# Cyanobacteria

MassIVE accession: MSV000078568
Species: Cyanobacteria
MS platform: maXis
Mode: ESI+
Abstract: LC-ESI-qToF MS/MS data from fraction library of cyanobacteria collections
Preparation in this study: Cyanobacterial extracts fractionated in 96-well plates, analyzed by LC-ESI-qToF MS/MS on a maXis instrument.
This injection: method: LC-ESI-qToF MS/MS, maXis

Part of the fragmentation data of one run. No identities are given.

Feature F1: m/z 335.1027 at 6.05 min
over 30%: 256.311,271.160,299.200,215.102,304.177,301.220,137.097,161.109,250.911,319.208,226.179,162.138,187.116,273.129,158.087,205.005,258.191,225.163.

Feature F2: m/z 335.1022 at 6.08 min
over 30%: 245.201,145.064,151.110,237.007,279.196,143.086,253.138,259.074,219.101,163.074,183.110,187.108,290.782,291.199,254.007,179.146,245.831,333.151.

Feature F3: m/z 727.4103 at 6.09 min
over 30%: 445.261,521.918,221.153,725.463,365.146,173.130,368.234,217.123,311.203,269.157,312.183,541.283,411.196,309.216,385.241,421.239,447.181,364.253.

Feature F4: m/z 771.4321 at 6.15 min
over 30%: 301.146,215.090,681.867,705.514,265.144,165.071,689.349,288.933,228.929,290.966,572.300,686.249,737.129,147.007,491.257,561.236,594.795,193.120.

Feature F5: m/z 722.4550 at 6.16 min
over 30%: 367.227,153.056,441.316,226.952,561.757,428.257,207.065,323.203,230.135,133.082,214.123,291.268,247.206,351.214,158.984,301.139,640.332,706.481.

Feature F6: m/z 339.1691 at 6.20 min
over 30%: 301.140. 5 to 30%: 177.161,337.237,302.221,319.220,275.202,162.983,149.102,187.152,283.218,295.227,303.126,124.864,188.049,111.131,177.136,235.140,93.069.

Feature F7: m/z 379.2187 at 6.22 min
over 30%: 301.142. 5 to 30%: 302.144,337.210,223.125,361.232,133.103,298.199,141.122,209.123,337.238,118.079,191.105,158.077,172.080,235.133,303.154,335.225,143.089.

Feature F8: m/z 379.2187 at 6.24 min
over 30%: 301.140,191.106,302.143. 5 to 30%: 291.155,377.226,361.236,345.246,221.157,363.246,147.089,362.241,151.114,317.226,119.084,292.156,224.138,255.178,107.051.

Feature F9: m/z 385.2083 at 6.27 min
over 30%: 383.218. 5 to 30%: 327.243,137.067,95.047,95.087,211.116,319.194,351.161,307.197,315.211,249.891,283.177,295.200,344.218,189.051,286.960,223.143,292.063.

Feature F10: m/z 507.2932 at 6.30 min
over 30%: 421.219,214.122,381.183,392.253,193.018,165.129,320.052,135.089,422.220,155.069,289.173,409.125,125.098,352.897,440.153,446.929,401.154,424.149.

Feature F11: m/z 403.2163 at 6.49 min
over 30%: 401.230,315.153. 5 to 30%: 193.084,257.160,367.233,401.181,327.953,176.099,303.168,316.165,325.211,197.072,279.177,347.179,388.294,223.970,245.108,317.186.

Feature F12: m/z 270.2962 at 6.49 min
over 30%: 253.038,268.274,145.105,182.903,131.088,222.947,151.108,105.033,253.712,155.111,182.981,205.043,251.161,197.064.

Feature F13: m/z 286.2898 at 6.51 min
over 30%: 284.332,187.139,163.149,189.164,248.064,224.215,103.074,180.093,156.100,157.101,268.838,268.299,97.101,249.185,263.059,269.230,219.037,150.095.

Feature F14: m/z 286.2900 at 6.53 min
over 30%: 284.330,284.294,210.201,269.232,165.132,263.140,209.198,121.106,258.090,137.100,161.128,240.226,145.100,227.189,228.962,215.140,131.088,153.128.

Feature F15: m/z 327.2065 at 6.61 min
over 30%: 285.274,286.311,259.081,216.148,205.924,209.118,233.155,325.219,249.970,267.115,269.233,325.152,164.111,283.862,310.312,277.696,295.108,178.088.

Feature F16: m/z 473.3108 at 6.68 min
over 30%: 360.896,166.090,135.092,395.028,172.072,440.215,454.966,161.099,327.003,198.976,295.115,369.797,471.220,107.967,233.112,273.129,404.245,322.163.

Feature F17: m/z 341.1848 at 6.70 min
over 30%: 339.199,263.233,145.105,301.214,133.108,339.170,216.107,258.198,338.707,99.077,133.092,339.161,299.193,325.215,331.259,331.306,281.272,311.200.

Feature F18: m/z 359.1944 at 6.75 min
over 30%: 313.177. 5 to 30%: 314.179,341.205,231.135,301.172,315.186,357.286,287.158,217.116,255.180,283.164,212.126,232.139. up to 5%: 259.169,357.205,137.060,356.273,205.124.

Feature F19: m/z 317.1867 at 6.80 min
over 30%: 315.226. 5 to 30%: 315.105,315.162,233.148,245.192,177.129,273.182,135.114,255.177,182.099,298.266,282.258,149.134,191.145,199.150,97.066,243.177,249.027.

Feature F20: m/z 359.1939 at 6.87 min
over 30%: 233.114,273.147. 5 to 30%: 192.112,234.118,203.104,121.025,261.149,213.124,274.146,181.084,221.114,247.125,341.211,357.204,245.187,119.089,193.097,313.183.

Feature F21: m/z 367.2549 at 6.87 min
over 30%: 365.124,119.109,161.099,310.173,310.198,175.150,267.197,341.092,219.149,231.911,252.194,304.115,202.127,310.226,323.225,195.119,337.262,348.367.

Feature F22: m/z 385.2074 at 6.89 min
over 30%: 309.202,383.219. 5 to 30%: 249.153,177.119,310.216,303.238,187.071,359.240,231.099,300.093,383.323,319.942,324.332,249.917,167.081,245.115,342.243,383.259.

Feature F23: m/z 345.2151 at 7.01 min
over 30%: 343.220,325.210,299.257,253.269,137.062,263.234,283.191,111.117,311.239,119.085,126.133,235.137,327.165,117.070,179.144,126.025,327.287,121.104.

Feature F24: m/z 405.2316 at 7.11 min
over 30%: 339.198,203.067,403.241,235.106,337.136,161.099,181.123,327.227,360.689,402.349,118.972,231.096,388.271,400.302,135.001,109.064,107.084,358.866.

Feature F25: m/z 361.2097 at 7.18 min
over 30%: 329.251,189.128,359.141,275.162,226.950,125.060,302.216,205.083,275.096,150.063,174.101,158.959,264.296,201.124,155.084,145.100,184.102,117.083.

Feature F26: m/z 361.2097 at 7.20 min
over 30%: 131.085,201.163,141.073,181.128,213.090,135.115,359.216,281.205,332.009,159.120,325.231,243.140,105.070,137.025,143.086,266.731,129.073,187.144.

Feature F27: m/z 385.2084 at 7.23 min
over 30%: 339.193. 5 to 30%: 340.195,367.223,257.149,368.223,327.190,338.188,181.083,217.121,356.190,298.192,313.178,281.193,182.085,258.157,221.116,297.183. up to 5%: 262.149.

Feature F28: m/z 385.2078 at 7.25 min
over 30%: 339.191. 5 to 30%: 340.197,367.224,257.154,383.219,298.190,258.157,368.231,181.082,327.194,341.194,217.121,281.187,297.186,338.191,309.203. up to 5%: 328.196,167.067.

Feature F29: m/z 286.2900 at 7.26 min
over 30%: 284.326,223.150,183.088,211.096,241.161,159.134,127.149,245.195,249.105,140.103,172.118,175.107,220.931,145.119,284.179,133.101.

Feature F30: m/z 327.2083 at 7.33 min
over 30%: 201.163,265.195,217.046,183.119,131.088,159.079,281.189,283.202,155.087,325.204,105.070,143.048,144.091,141.071,209.123,259.170,292.086,280.865.
